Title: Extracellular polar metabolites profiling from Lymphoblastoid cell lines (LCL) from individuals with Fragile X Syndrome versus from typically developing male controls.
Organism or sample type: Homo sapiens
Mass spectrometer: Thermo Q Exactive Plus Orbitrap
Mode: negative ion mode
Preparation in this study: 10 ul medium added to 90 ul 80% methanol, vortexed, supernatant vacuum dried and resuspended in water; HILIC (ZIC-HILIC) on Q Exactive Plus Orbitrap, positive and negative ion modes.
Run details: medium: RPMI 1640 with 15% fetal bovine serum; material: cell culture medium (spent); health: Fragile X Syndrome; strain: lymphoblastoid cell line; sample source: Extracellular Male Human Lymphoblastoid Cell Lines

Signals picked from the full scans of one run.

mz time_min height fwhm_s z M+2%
174.838 7.41 1.1e5 24 - -
226.073 7.41 1.1e5 7 - -
176.057 7.41 1.0e5 6 - -
172.841 7.41 9.1e4 11 - -
246.099 7.41 8.7e4 4 - -
223.073 7.41 8.5e4 9 - -
232.084 7.41 8.0e4 8 - -
284.031 7.41 6.9e4 7 - -
253.084 7.41 6.8e4 9 - -
265.085 7.41 6.5e4 4 - -
267.100 7.41 5.9e4 7 - -
234.099 7.41 5.8e4 4 - -
282.111 7.41 5.8e4 7 - -
249.089 7.41 5.6e4 6 - -
304.935 7.41 5.6e4 10 - -
292.132 7.41 5.4e4 6 - -
256.095 7.41 5.1e4 4 - -
268.096 7.41 5.0e4 4 - -
266.081 7.41 4.8e4 4 - -
278.116 7.41 4.6e4 4 - -
290.991 7.41 4.5e4 12 - -
239.069 7.41 4.5e4 6 - -
258.111 7.41 4.5e4 4 - -
273.111 7.41 4.4e4 4 - -
233.068 7.41 4.4e4 4 - -
318.010 7.42 1.2e5 10 - -
360.011 7.42 6.9e4 7 - -
328.897 7.42 6.9e4 11 - -
182.824 7.44 3.3e5 13 - -
184.822 7.44 1.7e5 10 - -
180.826 7.44 1.6e5 13 - -
140.871 7.44 1.5e5 17 - -
255.100 7.44 1.1e5 7 - -
239.003 7.44 6.3e4 7 - -
251.105 7.44 6.0e4 7 - -
438.985 7.44 5.2e4 9 - -
330.862 7.44 4.5e4 9 - -
324.896 7.44 4.3e4 11 - -
265.019 7.44 4.1e4 9 - -
169.833 7.46 1.9e5 14 - -
368.125 7.46 1.6e5 9 - -
157.907 7.46 1.2e5 14 - -
330.919 7.46 7.9e4 14 - -
134.844 7.46 7.3e4 10 - -
293.055 7.46 6.9e4 8 - -
473.095 7.46 6.5e4 12 - -
362.008 7.46 4.8e4 7 - -
236.963 7.47 1.2e5 9 - -
272.883 7.47 6.7e4 16 - -
176.858 7.49 3.7e5 19 - -
193.013 7.49 3.3e5 13 - -
288.909 7.49 2.5e5 14 - -
210.931 7.49 2.1e5 17 - -
262.996 7.49 2.0e5 13 - -
260.998 7.49 1.9e5 14 - -
112.984 7.49 1.6e5 50 - -
195.010 7.49 1.4e5 14 - -
155.910 7.49 1.3e5 19 - -
148.859 7.49 9.6e4 13 - -
136.885 7.49 9.5e4 9 - -
248.054 7.49 8.0e4 19 - -
252.838 7.49 5.3e4 4 - -
258.837 7.49 5.3e4 17 - -
256.836 7.49 4.7e4 16 - -
237.871 7.49 4.0e4 13 - -
134.900 7.51 1.7e5 9 - -
198.954 7.51 1.2e5 12 - -
312.908 7.51 1.2e5 10 1 34
140.009 7.51 7.4e4 12 - -
325.095 7.51 6.7e4 10 - -
234.872 7.51 6.0e4 9 - -
270.899 7.51 4.2e4 13 - -
238.870 7.51 4.1e4 10 - -
364.972 7.51 4.1e4 13 1 85
332.859 7.51 4.0e4 10 - -
258.921 7.51 5.6e4 14 - -
136.050 7.53 2.9e5 6 - -
78.958 7.53 1.7e5 14 - -
179.856 7.53 1.2e5 19 - -
181.856 7.53 9.9e4 14 - -
310.902 7.53 9.0e4 13 - -
370.869 7.53 4.4e4 12 - -
134.864 7.56 4.0e5 20 - -
182.861 7.56 3.0e5 19 - -
136.862 7.56 1.6e5 23 - -
152.883 7.56 1.3e5 16 - -
170.832 7.56 1.3e5 19 - -
145.061 7.56 1.3e5 13 - -
150.886 7.56 1.3e5 23 - -
246.047 7.56 1.2e5 14 - -
362.027 7.56 9.7e4 10 - -
100.925 7.56 9.2e4 13 - -
116.003 7.56 9.0e4 12 - -
364.889 7.56 8.1e4 13 1 57
240.871 7.56 8.1e4 12 - -
286.880 7.56 6.7e4 12 - -
312.751 7.56 5.5e4 10 - -
154.880 7.56 5.5e4 7 - -
305.952 7.56 5.1e4 14 - -
288.877 7.56 5.0e4 12 - -
